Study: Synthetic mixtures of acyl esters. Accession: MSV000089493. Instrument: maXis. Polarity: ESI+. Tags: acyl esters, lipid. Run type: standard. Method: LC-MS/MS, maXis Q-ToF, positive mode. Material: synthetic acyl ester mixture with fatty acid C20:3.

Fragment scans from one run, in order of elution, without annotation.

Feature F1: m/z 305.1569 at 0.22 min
          mz       height
-------------------------
    146.9952            9
    147.9972            3
    152.9442            9
    155.0220            4
    165.0056           14
    167.0026            9
    170.9539            8
    183.0176            5
    184.0146            3
    188.9651           16
    225.0074            3
    305.1570          100

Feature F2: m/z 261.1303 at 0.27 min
          mz       height
-------------------------
    146.0013            3
    156.9657            8
    157.0095            3
    158.9807            8
    162.1271            2
    174.9768           33
    184.9615           11
    186.0913            2
    202.9729           11
    213.0477            3
    231.0527            2
    259.1184            5
    259.1535            8
    261.1310          100

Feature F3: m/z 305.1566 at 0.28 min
          mz       height
-------------------------
    151.0721            6
    152.9442           30
    154.9112            2
    165.0075            2
    167.0880            3
    170.9554           35
    188.9648           23
    191.0620            2
    197.0522            2
    199.0549            3
    206.9750            2
    207.0492            3
    207.0730            2
    209.0499            3
    225.0394            2
    227.0559            2
    233.1500           21
    234.1552            2
    245.0672            4
    303.1407            3
    303.1772            3
    305.1571          100

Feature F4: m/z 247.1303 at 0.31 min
          mz       height
-------------------------
    153.8936           39
    154.8971            5
    155.8930           15
    157.0096           25
    159.0066          100
    166.9952           23
    168.9179           37
    168.9907           39
    170.9127           13
    171.9033           34
    173.9042            9
    181.0133            6
    185.0081           13
    186.9272           48
    186.9998           49
    188.9224           18
    189.9134           11
    215.0591            7
    219.0268            7
    221.0858            6
    241.0752            6
    245.1349           15

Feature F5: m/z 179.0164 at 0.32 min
          mz       height
-------------------------
    148.1140            4
    157.0083            5
    159.0064          100
    160.0094            6
    162.1273            5
    174.9838            8

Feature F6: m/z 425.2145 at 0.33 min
          mz       height
-------------------------
    181.0103           40
    199.0213           22
    209.0687           18
    211.0607           12
    215.0596            9
    233.0682           13
    235.0579           55
    243.0899            8
    249.0916            9
    253.0694          100
    254.0736            8
    269.0479           13
    269.0932           21
    273.0981            9
    279.1198           11
    281.1387            9
    287.1180           27
    337.1235           33
    347.1142            8
    355.2631           44
    356.2636           15
    425.2133           10

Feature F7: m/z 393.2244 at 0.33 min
          mz       height
-------------------------
    159.0044            8
    217.0736           12
    237.0792           31
    239.0892           10
    241.1045            7
    255.0908           53
    256.0911            9
    257.0682           11
    257.0974           16
    259.0302            5
    261.0412            6
    273.1006          100
    274.1033           17
    275.1145            6
    297.0777            6
    305.1373           26
    309.1302            9
    315.0963           10
    317.1033           64
    335.1101           28
    391.2054            7
    393.2242           24

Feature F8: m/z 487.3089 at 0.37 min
          mz       height
-------------------------
    213.1629            7
    245.1543            8
    261.1837            4
    337.2529            5
    355.2633          100
    356.2661           32
    373.2753           13

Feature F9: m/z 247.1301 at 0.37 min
          mz       height
-------------------------
    145.0088            6
    153.8935           36
    155.0417           10
    155.8913           10
    157.0092           40
    159.0060          100
    161.0012            6
    166.9217            5
    166.9952           31
    168.9176           35
    168.9896           31
    170.9140            9
    171.9033           30
    173.9002           12
    181.0076            7
    185.0059           22
    186.9272           42
    187.0008           38
    188.9225           13
    199.0210            6
    204.9350            7
    237.0795            5

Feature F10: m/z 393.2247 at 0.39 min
          mz       height
-------------------------
    154.9404            8
    217.0751            9
    233.0696            9
    237.0786           16
    239.0871            7
    255.0902           58
    257.0512           17
    257.1007            9
    273.1012          100
    274.0996            8
    275.0794           20
    275.1100           10
    293.0961            9
    305.1368           10
    309.1288            7
    315.0947           13
    317.0490            7
    317.0989           86
    318.1009           12
    335.1107           36
    336.1079            8
    355.2578           11

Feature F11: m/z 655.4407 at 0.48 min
          mz       height
-------------------------
    181.0861            7
    226.1812           33
    227.1799           10
    229.1463            7
    244.1927            8
    247.1459           13
    269.1347           21
    323.1452           16
    337.2573            9
    355.2644          100
    356.2667           32
    373.2731           22
    374.2793            7
    377.1932            9
    391.1684            7
    393.1906           15
    407.1997           16
    409.1846           13
    409.2204           19
    410.2104            8
    411.2097           10
    557.3132            8

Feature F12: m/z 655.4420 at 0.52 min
          mz       height
-------------------------
    226.1785           54
    227.1814           15
    243.1069            7
    244.1908            7
    247.1269           12
    247.1582           15
    269.1359           27
    303.1101            5
    337.2482            9
    355.2615          100
    356.2681           26
    367.2097            6
    373.2703           20
    374.2754            6
    375.2041            5
    379.2064            7
    391.1645            8
    393.1963           11
    407.1534           10
    407.1998           14
    409.2158           35
    411.2294           12

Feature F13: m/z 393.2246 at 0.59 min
          mz       height
-------------------------
    217.0772            7
    237.0806           23
    238.0796            5
    255.0903           46
    257.1043            4
    273.1013          100
    274.1024           12
    275.0878            8
    291.1061            4
    305.1358            9
    391.2135            9
    393.2228           15

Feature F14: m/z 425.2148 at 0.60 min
          mz       height
-------------------------
    145.1010            9
    159.1154            6
    185.1295           10
    199.1435            6
    213.0687            6
    213.1613            9
    231.0781           12
    245.1553           10
    249.0931            8
    253.0714            7
    255.0897            9
    261.1831            5
    269.0950           18
    273.1024            8
    279.1196           15
    287.1051           21
    289.0219            5
    337.1257           23
    355.2634          100
    356.2693           14
    373.2726            9
    425.2175            5

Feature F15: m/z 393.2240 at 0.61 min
          mz       height
-------------------------
    217.0727           11
    221.1039            4
    229.0706            5
    237.0799           24
    238.0829            5
    243.0944            4
    255.0902           67
    256.0928           11
    273.1009          100
    274.1042           10
    275.0843            8
    297.0724            4
    305.1377           12
    315.0938           10
    333.1079            6
    355.2635            8
    393.2237           16

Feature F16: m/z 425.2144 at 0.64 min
          mz       height
-------------------------
    147.1186            6
    191.0683            5
    199.1491            7
    213.1643            6
    223.0932            5
    245.1548            9
    247.1657            6
    255.0852            4
    259.1123            5
    267.0888            5
    269.0992           12
    273.1028            7
    279.1226           10
    287.1115            9
    289.0205            5
    337.1246           26
    337.2541            5
    355.2100            4
    355.2639          100
    356.2653           33
    373.2742            5
    425.2180            5

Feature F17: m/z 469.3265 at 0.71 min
          mz       height
-------------------------
    193.1212            7
    213.1645            8
    215.1753            7
    227.1422            6
    247.1291          100
    247.1736           10
    248.1373           16
    265.1307            9
    273.1871            8
    283.1327           10
    295.1165           16
    301.2162            7
    313.1304           17
    337.1702            6
    339.2698            6
    355.2646           78
    356.2680           25
    373.2696           11
    391.2096            8

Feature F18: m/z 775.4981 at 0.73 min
          mz       height
-------------------------
    155.1056           12
    233.1176            9
    301.2146           15
    317.2108           12
    319.2279           17
    331.1892           33
    332.1957           11
    333.2068           13
    335.2198           18
    337.2403           17
    349.2014           31
    355.2632          100
    356.2671           12
    367.2143           28
    373.2743           41
    374.2766            9
    375.2104            9
    391.1805           12
    393.2222           17
    407.2056           17
    409.1867            8
    425.2133           12

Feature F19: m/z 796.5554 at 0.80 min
          mz       height
-------------------------
    149.0958            4
    301.2179            7
    319.2267           18
    335.2222            5
    337.2409           17
    338.2379            6
    353.2328            8
    355.2616          100
    356.2668           24
    373.2734           46
    374.2784           15
    375.2140            4
    388.2654            6
    389.1947            6
    391.2067            6
    393.2244           25
    409.1875            6
    425.2140            8
    426.3216            8
    427.1978            5
    427.3195            5
    431.2762            4

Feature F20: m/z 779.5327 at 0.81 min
          mz       height
-------------------------
    195.1413            5
    301.2163           10
    317.2084           16
    318.2178            5
    319.2273           13
    320.2275            5
    335.2247           18
    337.2417            9
    353.2317           11
    355.2629          100
    356.2674           34
    371.2610            5
    373.2747           33
    374.2759           10
    375.2122           35
    377.2187            9
    393.2254           11
    407.2022           10
    409.1912           10
    425.2149            6
    426.3191            6
    431.2786            5

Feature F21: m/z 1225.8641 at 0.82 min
          mz       height
-------------------------
    355.2624           64
    356.2664           15
    373.2730          100
    374.2753           24
    375.2814            5
    391.2819            8
    799.5681            8
    817.5834           23
    818.5843           12
    819.5881            4

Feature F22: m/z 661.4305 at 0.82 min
          mz       height
-------------------------
    159.1138            6
    207.1000            6
    217.1218            9
    235.1309           26
    236.1333            7
    245.1487            9
    251.1272            8
    253.1444           10
    325.0793            8
    337.2602            6
    351.1290            6
    351.2225            6
    355.2628          100
    356.2690           13
    357.2653            9
    373.1597            6
    373.2737           21
    375.2151           17
    377.2356           10
    393.2151            6
    409.1857           10
    431.2771            9

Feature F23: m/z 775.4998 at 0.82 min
          mz       height
-------------------------
    301.2089           11
    317.2097           19
    319.2269           13
    331.1896           25
    333.2019            9
    335.2201           19
    337.2468           13
    349.1998           26
    353.2338           15
    355.2631          100
    356.2651           24
    367.2103           21
    369.2245           12
    371.1837            8
    373.2730           43
    374.2786           10
    375.2145           16
    389.1922            8
    393.2198           12
    407.2015           23
    409.1934           11
    425.2184            8

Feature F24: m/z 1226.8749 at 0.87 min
          mz       height
-------------------------
    355.2627           54
    356.2657           18
    373.2731          100
    374.2766           27
    391.2861            7
    799.5733            5
    817.5829           18
    818.5879           12
    819.5885            5

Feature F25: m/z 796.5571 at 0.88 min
          mz       height
-------------------------
    167.1094            4
    197.1157            4
    207.1011            5
    301.2134            7
    319.2274           26
    335.2185            6
    337.2403           13
    353.1900            5
    353.2340           11
    355.1918            4
    355.2627          100
    356.2676           22
    357.2678            7
    373.2738           42
    374.2754            8
    389.1943            5
    391.2086            6
    393.2248           18
    409.2174            5
    426.3246            4

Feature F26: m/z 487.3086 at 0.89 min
          mz       height
-------------------------
    159.1167            4
    213.1627            7
    245.1537            6
    337.2532            6
    355.2630          100
    356.2659           26
    373.2732           11

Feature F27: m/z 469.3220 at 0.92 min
          mz       height
-------------------------
    145.0998            6
    149.1356            7
    157.1022            6
    159.1138            8
    163.1120            6
    187.1498            5
    199.1451            7
    213.1600           11
    214.1626            5
    227.1782            6
    255.2096            8
    277.1063            6
    295.1221            8
    313.1310            7
    319.2428            9
    337.2511            7
    355.2627          100
    356.2682           36
    357.2702            7
    373.2772           11
    393.2198            5
    447.2418            4

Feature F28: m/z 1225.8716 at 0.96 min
          mz       height
-------------------------
    355.2633           56
    356.2663           15
    373.2737          100
    374.2776           25
    391.2837            7
    799.5723            7
    817.5833           23
    818.5881           12

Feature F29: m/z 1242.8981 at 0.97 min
          mz       height
-------------------------
    355.2635           43
    356.2654           10
    373.2740           99
    374.2770           30
    391.2842           16
    426.3217          100
    427.3254           25
    428.3280            5
    431.2766           15
    799.5679            9
    800.5762            5
    817.5831           49
    818.5858           25
    819.5914            7
    834.6140            6
    839.5682            5

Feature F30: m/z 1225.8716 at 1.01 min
          mz       height
-------------------------
    337.2484            5
    355.2641           67
    356.2676           16
    373.2743          100
    374.2782           26
    375.2851            4
    391.2816            6
    799.5733            7
    800.5789            4
    817.5843           25
    818.5880           14

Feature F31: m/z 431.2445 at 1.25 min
          mz       height
-------------------------
    147.1186            6
    153.0895            9
    168.1121            5
    177.1277            5
    189.1238            5
    201.1278            5
    205.1214            5
    217.1534            5
    219.1355           16
    243.0894           10
    257.1015            6
    265.1338            5
    273.0942            5
    275.2022            5
    277.1109           17
    295.1189           68
    296.1284            7
    313.1331          100
    314.1346           13
    319.2245            8
    335.2214            9
    355.1123            6

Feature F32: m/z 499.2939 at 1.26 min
          mz       height
-------------------------
    261.1457          100
    262.1510           13
    279.1428            8
    281.1366            5
    297.1554           28
    298.1569            6
    299.1458            6
    483.2675            5
    499.2879            9

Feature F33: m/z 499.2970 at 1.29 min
          mz       height
-------------------------
    241.1271            5
    261.1452          100
    262.1489           17
    297.1536           23
    298.1590            7
    299.1515            8
    483.2712            4

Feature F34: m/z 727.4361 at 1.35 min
          mz       height
-------------------------
    247.1316            8
    249.1067            5
    299.2026            5
    301.2177            9
    317.2082            5
    319.2258            8
    335.2216            5
    355.2633            4
    357.1967            5
    359.2195           18
    373.1945            6
    375.2148          100
    376.2185           18
    377.2276           23
    378.2293            4
    379.2385            5
    383.2050           14
    393.2191            9
    395.2085            5

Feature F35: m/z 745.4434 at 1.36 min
          mz       height
-------------------------
    181.0828            8
    249.1109           11
    269.1331            7
    301.2176            7
    317.2146           12
    318.2172            7
    319.2252            8
    335.2195           17
    357.2008            9
    359.2206           22
    373.2003            8
    375.2141          100
    376.2159           17
    377.2311           23
    378.2322           11
    383.2045           45
    384.2080            8
    391.1883           17
    393.2237           60
    394.2216            9
    409.1928           14
    411.1931           16

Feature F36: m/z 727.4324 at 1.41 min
          mz       height
-------------------------
    301.2176            5
    317.2117            9
    319.2258            8
    335.2231            7
    337.2345            4
    357.2808            5
    359.2178           10
    373.1968            6
    375.2149          100
    376.2179           20
    377.1964            8
    377.2307           25
    383.2019            6
    393.2234            9
    395.2036            4
    409.1884            5

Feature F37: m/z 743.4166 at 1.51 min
          mz       height
-------------------------
    207.0998           10
    249.1085           15
    269.1358           13
    275.1224            9
    276.1292           13
    301.2146            9
    317.2091           28
    319.2281           16
    335.2211           27
    353.1921            9
    357.2813           15
    373.1994           12
    375.2139          100
    376.2180           14
    377.2288           17
    383.2035           46
    384.2102           14
    391.1802           12
    393.2201           54
    394.2247            9
    409.1873           16
    411.1964            9

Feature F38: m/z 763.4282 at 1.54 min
          mz       height
-------------------------
    181.0828            9
    249.1076            8
    275.1243            8
    295.1136           10
    299.1150            7
    303.2310            7
    309.0995            8
    317.2135            7
    319.2213           10
    337.2361            6
    357.2801           15
    373.2023            7
    375.2134          100
    376.2180           21
    377.2273           18
    391.1794           10
    393.2222           36
    394.2234           12
    395.2040           12
    409.1913           20
    411.1948           21
    413.2009           12

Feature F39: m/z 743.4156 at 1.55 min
          mz       height
-------------------------
    247.1284            9
    249.1093           13
    276.1348           11
    295.1083           10
    317.2104           21
    319.2304           14
    335.2211           22
    353.1924            9
    353.2302           14
    357.2038           11
    357.2782           13
    375.2130          100
    376.2182           19
    377.2319           28
    383.2047           38
    384.2058           10
    391.1981           13
    393.2224           46
    394.2246           13
    395.2021            9
    409.1869           16
    411.1964           10

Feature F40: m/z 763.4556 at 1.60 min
          mz       height
-------------------------
    181.0826            7
    247.1279            8
    249.1098            7
    275.1243            5
    276.1344            6
    317.2112            7
    335.2230            5
    353.1928            5
    355.2649            7
    357.2781           11
    373.2006            9
    375.2141          100
    376.2185           16
    377.2299           22
    391.1787           10
    393.2228           31
    394.2274            5
    395.2046            6
    409.1914           12
    411.1914           22
    413.1916            9
    413.2643            9

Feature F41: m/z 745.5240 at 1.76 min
          mz       height
-------------------------
    181.0818           10
    195.1362           14
    201.1260           10
    219.1369           13
    223.1315            9
    247.1282           11
    249.1090           10
    299.2028           11
    317.2093           26
    319.2265           10
    335.2190           19
    353.2307           15
    357.2037            9
    357.2788           20
    375.2135          100
    376.2142           23
    377.1935           10
    377.2256           10
    391.1828           13
    393.2232           29
    395.2041           11
    409.1894           13

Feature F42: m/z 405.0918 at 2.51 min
          mz       height
-------------------------
    153.0692           10
    233.0359           11
    251.0477            9
    327.0783          100
    328.0818           16

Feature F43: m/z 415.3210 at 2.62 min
          mz       height
-------------------------
    152.0606            6
    167.0852            6
    247.0531            9
    259.1222            8
    319.1929            6
    337.2025           16
    338.2139            5
    341.0933          100
    355.2187           13

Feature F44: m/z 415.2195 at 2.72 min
          mz       height
-------------------------
    167.0855            6
    228.0962            4
    241.1114            5
    247.0506            7
    259.1205            5
    337.2043           17
    341.0934          100
    355.2127           11

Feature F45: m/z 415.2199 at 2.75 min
          mz       height
-------------------------
    152.0617            4
    167.0838            6
    241.1112            4
    247.0510            9
    319.1901            7
    337.2060           11
    341.0936          100
    355.2171           11

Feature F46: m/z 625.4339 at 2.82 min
          mz       height
-------------------------
    157.1214            4
    321.2359            6
    337.2054            4
    355.2148           14
    355.2643           12
    356.2187            5
    455.9851            5
    477.9899            6
    540.0046           12
    558.0140            5
    604.4630            6
    622.0287          100
    622.4689            6
    623.0340           25

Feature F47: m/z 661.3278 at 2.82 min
          mz       height
-------------------------
    321.2403          100
    322.2439           21
    361.2314            5
    363.0755           43
    364.0804            9
    365.2310           15

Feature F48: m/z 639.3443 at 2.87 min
          mz       height
-------------------------
    151.1071            5
    161.1352            5
    193.0826            7
    203.1429            7
    223.0875            6
    263.2013            7
    273.1442            7
    299.2135            5
    301.1406            9
    303.1924           83
    303.2319            8
    304.2066            5
    321.2458            6
    341.0940          100
    342.0959           17
    343.2257            7
    355.2650           24
    356.2647            7
    357.1960            7
    363.0761            8
    411.3283            7
    637.3521            9

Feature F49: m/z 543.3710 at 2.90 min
          mz       height
-------------------------
    145.1008            5
    159.1173            6
    161.1295            4
    199.1473            7
    209.1306            6
    211.1468            5
    213.1622            8
    227.1418            9
    227.1770            6
    241.1915            6
    301.2159            5
    319.2402           11
    337.2527           23
    338.2563            6
    355.2611            7
    395.2762           14
    411.3261          100
    412.3285           28
    429.3354           12
    430.3408            5
    453.2820            9
    541.3757            5

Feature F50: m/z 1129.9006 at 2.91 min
          mz       height
-------------------------
    249.1842            4
    323.2735            5
    341.2837           14
    359.2941          100
    360.2979           26

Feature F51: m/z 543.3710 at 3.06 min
          mz       height
-------------------------
    145.1005            5
    159.1154            7
    185.1328            5
    199.1476            6
    209.1331            5
    211.1467            6
    213.1622            9
    227.1434            8
    227.1790            8
    229.1590            5
    241.1930            6
    245.1548            4
    319.2409           11
    337.2525           22
    338.2563            6
    355.2633            5
    411.3252          100
    412.3288           34
    413.3340            6
    429.3357           14

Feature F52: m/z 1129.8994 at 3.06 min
          mz       height
-------------------------
    323.2729            5
    341.2837           14
    359.2940          100
    360.2975           27

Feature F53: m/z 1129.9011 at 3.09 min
          mz       height
-------------------------
    323.2745            6
    341.2837           13
    342.2861            4
    359.2943          100
    360.2976           26

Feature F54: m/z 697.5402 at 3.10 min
          mz       height
-------------------------
    303.1922            7
    303.2319           10
    343.2245          100
    344.2289           21
    345.2338            4
    361.2359            4
    375.1514            5
    375.2466            4
    377.2666            6

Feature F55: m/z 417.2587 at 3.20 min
          mz       height
-------------------------
    145.1011            7
    147.1178            7
    151.0712            6
    165.0669            9
    203.1436            6
    247.0492           10
    247.1289            9
    261.0660            5
    289.1753           36
    303.1496            6
    321.2099            8
    339.2209           44
    341.0971            6
    343.2135            6
    355.1097          100
    356.1104           27
    357.1183            9
    357.2312           26
    375.2145           24
    377.0825           10
    377.2319           11
    417.2617           91

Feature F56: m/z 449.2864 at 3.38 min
          mz       height
-------------------------
    147.1168            8
    149.0974            6
    157.1027            6
    163.1130            7
    166.0794           10
    167.0802            6
    181.1030            5
    189.1315            9
    203.1804            5
    235.1296            5
    261.0654           10
    317.2134            7
    331.1909            8
    361.1996           16
    369.1250          100
    370.1293           36
    371.1384            6
    375.2105            5
    377.2270            7
    415.2446            6
    447.2770           11
    449.2860            9

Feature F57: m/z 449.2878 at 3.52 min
          mz       height
-------------------------
    165.0689            6
    166.0765            6
    237.1452            7
    247.1344            4
    261.0655           11
    331.1877            4
    369.1248          100
    370.1277           34
    371.1334            7
    417.2545            8

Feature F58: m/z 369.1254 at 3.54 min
          mz       height
-------------------------
    149.0938            4
    152.0655            4
    161.1340            5
    165.0690           31
    166.0762           48
    167.0818            6
    177.1280            5
    179.0833            7
    180.0917           12
    181.0975           10
    183.0775            5
    189.0329            4
    196.0870            8
    197.0930            6
    201.1246            5
    205.1233            5
    241.1067            5
    243.0570           15
    256.1246           12
    261.0681           24
    279.0796           13
    369.1268          100

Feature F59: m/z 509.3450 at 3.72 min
          mz       height
-------------------------
    165.0871            8
    181.1232            8
    279.1538           13
    289.2191            8
    291.1942            8
    303.2344            8
    317.2089           12
    321.2034           53
    335.1820           22
    357.2769           16
    377.2002            8
    399.3235           27
    417.2598           28
    419.2713            9
    421.2546          100
    422.2573           22
    435.2703           15
    447.3433            8
    453.2359           15
    477.3217            9
    507.3611           20
    509.3406           29

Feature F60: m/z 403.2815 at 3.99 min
          mz       height
-------------------------
    153.0725            3
    157.1040            5
    185.0980            4
    237.1379            3
    263.1616            4
    289.1751            8
    319.1781            3
    361.2375           14
    400.3091            3
    401.2695            4
    401.3220            3
    403.2809          100

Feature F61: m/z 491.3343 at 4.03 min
          mz       height
-------------------------
    147.1151           14
    149.0966            7
    163.1144            9
    175.1476            9
    201.1626            6
    253.1006            5
    263.1995            7
    301.2122            5
    303.2344            6
    317.2093            6
    323.2783            7
    339.2172            7
    347.2162           11
    391.2448           11
    417.2640           18
    419.2744           16
    420.2839            6
    449.2811           13
    488.3363            9
    489.2831            6
    489.3271           17
    491.3351          100

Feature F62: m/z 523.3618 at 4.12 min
          mz       height
-------------------------
    147.1180            7
    151.1111            5
    173.1321            7
    201.1267            4
    207.1026            5
    219.1385            6
    220.1069            9
    293.1728           10
    299.2033            6
    303.2291            5
    317.2138            7
    321.2024           28
    349.1963           11
    361.2000            5
    413.3398            6
    417.2638            4
    433.2913           11
    435.2719          100
    436.2767           27
    449.2861           11
    521.3497            6
    523.3639           21

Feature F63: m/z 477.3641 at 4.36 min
          mz       height
-------------------------
    145.0993           68
    149.0956           38
    159.1130           37
    163.1103           56
    171.1128           70
    177.1265           37
    193.0822           35
    201.1332           37
    289.2144           41
    301.2102           32
    303.2286           48
    317.2152           46
    319.2221           45
    405.2923           35
    433.2567           35
    435.3041           74
    436.3087           57
    443.3099           35
    475.3010           62
    475.3345          100
